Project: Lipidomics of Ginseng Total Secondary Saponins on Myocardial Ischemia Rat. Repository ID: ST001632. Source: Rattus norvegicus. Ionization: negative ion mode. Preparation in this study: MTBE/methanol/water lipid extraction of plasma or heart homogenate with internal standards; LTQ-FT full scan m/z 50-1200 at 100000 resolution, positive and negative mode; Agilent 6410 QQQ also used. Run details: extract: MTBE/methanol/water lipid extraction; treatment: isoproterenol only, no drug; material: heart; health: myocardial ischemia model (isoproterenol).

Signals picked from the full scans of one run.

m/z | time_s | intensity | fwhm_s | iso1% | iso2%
627.407 | 911 | 1.3e3 | 7 | - | -
832.607 | 913 | 1.8e3 | 5 | - | -
830.560 | 913 | 1.8e3 | 11 | - | -
858.524 | 917 | 2.0e3 | 25 | - | -
742.497 | 920 | 2.1e3 | 11 | - | -
724.985 | 922 | 2.6e3 | 5 | - | -
836.562 | 922 | 1.3e3 | 9 | - | -
850.558 | 926 | 1.7e3 | 11 | - | -
829.557 | 927 | 6.8e3 | 25 | - | -
716.473 | 927 | 6.4e3 | 27 | - | -
918.493 | 927 | 4.1e3 | 24 | - | -
724.988 | 927 | 2.4e3 | 9 | - | -
741.495 | 928 | 1.4e4 | 26 | - | -
966.661 | 928 | 4.4e3 | 23 | 77 | -
878.590 | 928 | 2.3e3 | 25 | - | -
941.636 | 928 | 2.2e3 | 11 | - | -
738.507 | 928 | 1.7e3 | 5 | - | -
1185.737 | 929 | 1.6e3 | 7 | - | -
805.578 | 929 | 1.6e3 | 8 | - | -
413.278 | 930 | 2.2e3 | 19 | - | -
898.578 | 930 | 1.4e3 | 7 | - | -
828.553 | 931 | 1.4e4 | 24 | - | -
939.642 | 931 | 7.5e3 | 23 | 54 | -
742.498 | 931 | 3.7e3 | 20 | - | -
736.479 | 931 | 3.2e3 | 20 | - | -
919.497 | 932 | 2.8e3 | 12 | - | -
724.486 | 932 | 2.3e3 | 16 | - | -
828.569 | 933 | 3.7e3 | 25 | - | -
1186.739 | 933 | 1.1e3 | 10 | - | -
875.597 | 934 | 3.3e3 | 16 | - | -
830.561 | 934 | 2.8e3 | 17 | - | -
804.745 | 936 | 6.3e3 | 8 | 55 | -
830.759 | 936 | 2.7e3 | 5 | - | -
849.471 | 937 | 1.1e3 | 8 | - | -
791.489 | 938 | 3.5e3 | 21 | - | -
849.563 | 939 | 2.7e3 | 22 | - | -
837.480 | 939 | 1.8e3 | 16 | - | -
762.514 | 940 | 2.7e3 | 21 | - | -
790.580 | 940 | 1.4e3 | 15 | - | -
413.780 | 940 | 1.1e3 | 8 | - | -
950.674 | 941 | 3.6e3 | 19 | - | -
805.578 | 941 | 1.8e3 | 9 | - | -
855.580 | 942 | 3.2e3 | 26 | - | -
886.553 | 943 | 1.3e3 | 8 | - | -
627.409 | 944 | 1.6e3 | 10 | - | -
1185.736 | 946 | 1.5e3 | 9 | - | -
834.526 | 949 | 3.0e3 | 20 | - | -
898.578 | 950 | 1.8e3 | 26 | - | -
778.559 | 951 | 1.7e3 | 11 | - | -
858.526 | 953 | 2.0e3 | 16 | - | -
878.591 | 953 | 1.7e3 | 19 | - | -
725.508 | 954 | 2.2e3 | 19 | - | -
805.580 | 955 | 1.8e3 | 14 | - | -
804.576 | 958 | 3.4e3 | 62 | - | -
830.561 | 958 | 1.3e3 | 20 | - | -
677.496 | 961 | 3.2e3 | 36 | - | -
854.578 | 962 | 9.6e3 | 25 | - | -
742.499 | 962 | 3.2e3 | 26 | - | -
600.390 | 962 | 2.7e3 | 15 | - | -
724.481 | 962 | 1.6e3 | 24 | - | -
875.597 | 963 | 2.5e3 | 27 | - | -
885.466 | 964 | 2.4e3 | 13 | - | -
627.408 | 965 | 1.7e3 | 14 | - | -
941.637 | 965 | 1.7e3 | 20 | - | -
737.483 | 965 | 1.5e3 | 19 | - | -
829.558 | 966 | 6.1e3 | 28 | - | -
967.666 | 966 | 2.2e3 | 17 | - | -
805.409 | 967 | 7.3e3 | 26 | - | -
918.495 | 968 | 4.1e3 | 24 | - | -
836.564 | 968 | 2.0e3 | 11 | - | -
837.480 | 968 | 1.4e3 | 20 | - | -
736.479 | 971 | 4.1e3 | 27 | - | -
717.477 | 971 | 1.6e3 | 10 | - | -
743.542 | 971 | 1.4e3 | 16 | - | -
832.776 | 972 | 4.1e3 | 8 | 49 | -
762.514 | 972 | 2.8e3 | 27 | - | -
919.497 | 972 | 1.9e3 | 19 | - | -
790.582 | 972 | 1.4e3 | 16 | - | -
939.642 | 973 | 5.3e3 | 31 | - | -
966.661 | 973 | 3.9e3 | 22 | - | -
849.564 | 973 | 2.3e3 | 21 | - | -
806.413 | 974 | 3.0e3 | 26 | - | -
855.581 | 974 | 2.8e3 | 24 | - | -
827.543 | 974 | 1.4e3 | 5 | - | -
791.490 | 975 | 5.2e3 | 25 | 37 | -
828.569 | 976 | 2.8e3 | 28 | - | -
413.279 | 978 | 1.8e3 | 26 | - | -
426.788 | 978 | 1.2e3 | 8 | - | -
803.564 | 979 | 1.8e3 | 26 | - | -
418.293 | 983 | 1.2e3 | 20 | - | -
858.526 | 984 | 2.0e3 | 7 | - | -
922.580 | 988 | 3.2e3 | 12 | - | -
778.560 | 989 | 1.6e3 | 10 | - | -
886.554 | 995 | 2.2e3 | 17 | - | -
791.490 | 997 | 4.7e3 | 112 | - | -
762.513 | 999 | 2.3e3 | 15 | - | -
918.495 | 1001 | 3.6e3 | 14 | 48 | -
832.608 | 1001 | 2.0e3 | 15 | - | -
413.279 | 1001 | 1.3e3 | 33 | - | -
829.558 | 1002 | 5.9e3 | 36 | 32 | -
828.570 | 1002 | 3.0e3 | 31 | - | -
837.479 | 1002 | 1.5e3 | 13 | - | -
875.598 | 1003 | 2.1e3 | 13 | - | -
762.514 | 1004 | 2.3e3 | 14 | - | -
966.662 | 1005 | 4.0e3 | 25 | - | -
939.643 | 1007 | 5.5e3 | 33 | - | -
736.480 | 1007 | 3.4e3 | 25 | - | -
855.581 | 1007 | 2.2e3 | 26 | - | -
426.788 | 1008 | 1.1e3 | 8 | - | -
858.526 | 1009 | 1.8e3 | 9 | - | -
941.638 | 1011 | 2.0e3 | 12 | - | -
905.577 | 1012 | 1.8e3 | 13 | - | -
737.483 | 1015 | 1.5e3 | 9 | - | -
418.293 | 1015 | 1.4e3 | 14 | - | -
792.494 | 1019 | 2.1e3 | 49 | - | -
837.479 | 1020 | 1.1e3 | 13 | - | -
723.479 | 1033 | 2.0e3 | 8 | - | -
858.528 | 1033 | 1.3e3 | 7 | - | -
600.390 | 1036 | 2.1e3 | 30 | - | -
885.467 | 1036 | 1.8e3 | 31 | - | -
418.293 | 1036 | 1.2e3 | 22 | - | -
966.663 | 1037 | 4.1e3 | 10 | - | -
806.414 | 1038 | 3.1e3 | 51 | - | -
876.600 | 1042 | 1.1e3 | 7 | - | -
940.647 | 1046 | 2.9e3 | 35 | - | -
762.515 | 1046 | 2.3e3 | 22 | - | -
967.665 | 1047 | 1.9e3 | 16 | - | -
832.608 | 1047 | 1.7e3 | 10 | - | -
855.583 | 1048 | 2.2e3 | 17 | - | -
849.565 | 1053 | 2.6e3 | 11 | - | -
837.479 | 1053 | 1.5e3 | 31 | - | -
905.578 | 1056 | 2.0e3 | 27 | - | -
830.563 | 1056 | 1.4e3 | 30 | - | -
836.564 | 1063 | 1.2e3 | 7 | - | -
855.582 | 1066 | 2.5e3 | 8 | - | -
831.596 | 1066 | 2.0e3 | 12 | - | -
762.514 | 1069 | 2.7e3 | 11 | - | -
413.279 | 1069 | 1.6e3 | 10 | - | -
830.562 | 1070 | 1.1e3 | 10 | - | -
864.489 | 1071 | 2.2e3 | 21 | - | -
832.610 | 1074 | 1.6e3 | 14 | - | -
792.495 | 1079 | 2.0e3 | 25 | - | -
941.640 | 1080 | 1.4e3 | 8 | - | -
837.481 | 1089 | 1.9e3 | 15 | - | -
875.599 | 1089 | 1.7e3 | 20 | - | -
864.489 | 1092 | 1.3e3 | 9 | - | -
967.666 | 1095 | 1.9e3 | 35 | - | -
802.562 | 1097 | 1.5e3 | 10 | - | -
413.279 | 1097 | 1.2e3 | 14 | - | -
916.872 | 1102 | 2.5e3 | 5 | - | -
737.485 | 1102 | 1.4e3 | 9 | - | -
792.493 | 1105 | 1.5e3 | 9 | - | -
762.514 | 1106 | 1.8e3 | 21 | - | -
791.543 | 1107 | 1.4e3 | 28 | - | -
854.596 | 1109 | 2.7e3 | 28 | - | -
600.391 | 1109 | 2.3e3 | 39 | - | -
864.489 | 1110 | 1.4e3 | 8 | - | -
905.579 | 1110 | 1.2e3 | 11 | - | -
413.279 | 1113 | 1.1e3 | 8 | - | -
757.423 | 1116 | 1.1e3 | 7 | - | -
919.498 | 1118 | 2.1e3 | 14 | - | -
792.494 | 1121 | 2.1e3 | 19 | - | -
413.279 | 1133 | 1.7e3 | 26 | - | -
830.592 | 1136 | 1.7e3 | 26 | - | -
767.543 | 1136 | 1.7e3 | 13 | - | -
919.498 | 1138 | 2.4e3 | 17 | - | -
762.515 | 1148 | 2.2e3 | 21 | - | -
790.583 | 1153 | 1.1e3 | 5 | - | -
854.596 | 1154 | 1.8e3 | 31 | - | -
790.540 | 1155 | 1.5e3 | 10 | - | -
905.580 | 1157 | 1.6e3 | 9 | - | -
941.639 | 1159 | 1.6e3 | 32 | - | -
742.500 | 1162 | 2.4e3 | 22 | - | -
792.494 | 1166 | 1.4e3 | 16 | - | -
418.293 | 1167 | 2.0e3 | 23 | - | -
836.567 | 1167 | 1.2e3 | 8 | - | -
967.668 | 1171 | 9.0e2 | 5 | - | -
413.279 | 1173 | 1.1e3 | 24 | - | -
677.498 | 1174 | 2.4e3 | 4 | - | -
855.583 | 1175 | 2.1e3 | 9 | - | -
967.667 | 1184 | 1.7e3 | 10 | - | -
600.390 | 1184 | 1.6e3 | 15 | - | -
875.600 | 1184 | 1.1e3 | 7 | - | -
737.484 | 1197 | 1.9e3 | 7 | - | -
966.664 | 1202 | 2.7e3 | 32 | - | -
742.500 | 1202 | 2.2e3 | 34 | - | -
762.515 | 1202 | 1.3e3 | 7 | - | -
905.579 | 1203 | 1.8e3 | 10 | - | -
855.584 | 1207 | 2.2e3 | 50 | - | -
790.540 | 1209 | 1.7e3 | 20 | - | -
792.493 | 1211 | 1.4e3 | 13 | - | -
762.514 | 1216 | 1.5e3 | 16 | - | -
854.599 | 1218 | 9.5e2 | 9 | - | -
725.510 | 1220 | 2.3e3 | 40 | - | -
836.567 | 1222 | 1.2e3 | 10 | - | -
418.294 | 1227 | 1.2e3 | 16 | - | -
905.580 | 1229 | 9.2e2 | 9 | - | -
826.599 | 1231 | 8.7e2 | 8 | - | -
766.540 | 1234 | 1.6e3 | 9 | - | -
967.667 | 1241 | 1.1e3 | 9 | - | -
905.579 | 1250 | 1.4e3 | 10 | - | -
713.449 | 1250 | 9.1e2 | 9 | - | -
600.391 | 1262 | 1.9e3 | 5 | - | -
627.408 | 1262 | 1.5e3 | 11 | - | -
677.497 | 1264 | 2.1e3 | 5 | - | -
418.293 | 1265 | 1.7e3 | 5 | - | -
742.500 | 1267 | 1.7e3 | 11 | - | -
790.541 | 1271 | 1.1e3 | 10 | - | -
875.597 | 1273 | 1.7e3 | 16 | - | -
725.510 | 1274 | 1.8e3 | 22 | - | -
737.485 | 1278 | 1.7e3 | 11 | - | -
762.514 | 1279 | 1.4e3 | 5 | - | -
966.664 | 1280 | 3.0e3 | 19 | - | -
600.391 | 1281 | 1.4e3 | 15 | - | -
742.500 | 1283 | 1.7e3 | 24 | - | -
855.584 | 1291 | 2.6e3 | 10 | - | -
849.566 | 1300 | 2.0e3 | 122 | - | -
725.509 | 1303 | 2.0e3 | 36 | - | -
677.497 | 1307 | 1.9e3 | 17 | - | -
905.579 | 1308 | 1.4e3 | 8 | - | -
967.667 | 1312 | 1.9e3 | 9 | - | -
600.390 | 1313 | 1.7e3 | 21 | - | -
740.474 | 1315 | 1.0e3 | 9 | - | -
855.584 | 1316 | 2.4e3 | 14 | - | -
828.571 | 1316 | 1.8e3 | 25 | - | -
792.493 | 1319 | 1.5e3 | 5 | - | -
737.483 | 1319 | 1.4e3 | 23 | - | -
742.499 | 1326 | 2.6e3 | 24 | - | -
941.639 | 1327 | 1.9e3 | 10 | - | -
849.566 | 1330 | 2.2e3 | 20 | - | -
762.514 | 1333 | 1.7e3 | 10 | - | -
828.570 | 1336 | 1.8e3 | 25 | - | -
905.579 | 1340 | 1.7e3 | 10 | - | -
677.497 | 1341 | 2.2e3 | 37 | - | -
413.279 | 1345 | 1.2e3 | 12 | - | -
725.510 | 1349 | 1.7e3 | 55 | - | -
600.390 | 1349 | 1.4e3 | 21 | - | -
855.584 | 1356 | 2.2e3 | 24 | - | -
905.579 | 1362 | 1.2e3 | 5 | - | -
742.500 | 1366 | 3.0e3 | 9 | - | -
905.578 | 1379 | 1.4e3 | 4 | - | -
418.294 | 1386 | 1.1e3 | 7 | - | -
855.585 | 1387 | 1.6e3 | 7 | - | -
836.564 | 1389 | 1.4e3 | 17 | - | -
418.294 | 1397 | 1.2e3 | 10 | - | -
849.565 | 1399 | 2.0e3 | 30 | - | -
725.509 | 1403 | 2.6e3 | 11 | - | -
828.570 | 1405 | 1.8e3 | 23 | - | -
792.494 | 1405 | 1.4e3 | 28 | - | -
762.514 | 1405 | 1.2e3 | 12 | - | -
600.391 | 1414 | 1.5e3 | 20 | - | -
418.293 | 1417 | 1.4e3 | 8 | - | -
905.577 | 1422 | 1.8e3 | 15 | - | -
919.497 | 1423 | 1.2e3 | 7 | - | -
